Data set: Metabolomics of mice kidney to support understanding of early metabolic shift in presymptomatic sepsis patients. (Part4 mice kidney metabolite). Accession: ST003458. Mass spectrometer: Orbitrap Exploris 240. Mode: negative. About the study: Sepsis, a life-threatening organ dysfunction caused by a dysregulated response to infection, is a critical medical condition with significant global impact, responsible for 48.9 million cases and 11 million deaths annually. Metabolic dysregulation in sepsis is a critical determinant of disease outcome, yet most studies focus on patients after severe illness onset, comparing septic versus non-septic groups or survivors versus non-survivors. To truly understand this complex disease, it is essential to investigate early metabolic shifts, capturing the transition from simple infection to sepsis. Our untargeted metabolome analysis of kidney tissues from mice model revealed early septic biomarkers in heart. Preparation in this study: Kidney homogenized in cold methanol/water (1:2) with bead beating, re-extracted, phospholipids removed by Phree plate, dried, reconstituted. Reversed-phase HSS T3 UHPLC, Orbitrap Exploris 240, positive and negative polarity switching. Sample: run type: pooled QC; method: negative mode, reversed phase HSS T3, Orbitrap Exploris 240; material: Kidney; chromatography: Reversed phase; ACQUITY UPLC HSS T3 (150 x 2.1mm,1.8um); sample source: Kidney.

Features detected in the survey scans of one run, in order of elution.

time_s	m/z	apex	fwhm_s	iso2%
443	357.196	8.4e4	3	-
443	371.255	8.4e4	3	-
444	757.381	1.2e5	3	-
444	242.038	7.2e4	3	-
444	225.008	7.0e4	4	-
444	385.961	3.7e5	3	12
444	287.198	3.3e5	3	-
444	224.027	2.5e5	3	-
444	69.493	2.4e5	3	-
444	225.025	1.9e5	3	-
444	73.490	1.1e5	3	-
444	375.932	1.0e5	3	-
444	241.073	9.5e4	3	-
444	76.493	8.3e4	3	-
444	69.605	7.8e4	3	-
444	771.359	7.3e4	3	-
444	609.398	7.1e4	3	-
444	357.966	5.7e4	3	-
444	112.988	5.6e4	5	-
444	789.420	5.4e4	3	-
446	210.077	7.3e4	3	-
446	668.385	6.0e4	3	-
446	251.129	5.9e4	2	-
447	416.277	6.2e4	3	-
447	243.171	5.4e4	3	-
448	501.330	2.3e5	3	-
448	569.317	2.1e5	3	-
448	455.324	1.4e5	3	-
448	491.301	1.3e5	3	39
448	518.320	1.2e5	3	-
448	500.223	8.3e4	3	-
449	386.230	1.4e5	3	-
449	159.103	7.0e4	3	-
450	165.979	2.1e5	3	-
450	601.340	9.8e4	2	-
451	435.958	1.5e5	3	-
451	213.113	1.3e5	3	-
451	225.150	1.1e5	3	-
451	168.103	6.7e4	3	-
451	287.044	5.2e4	3	-
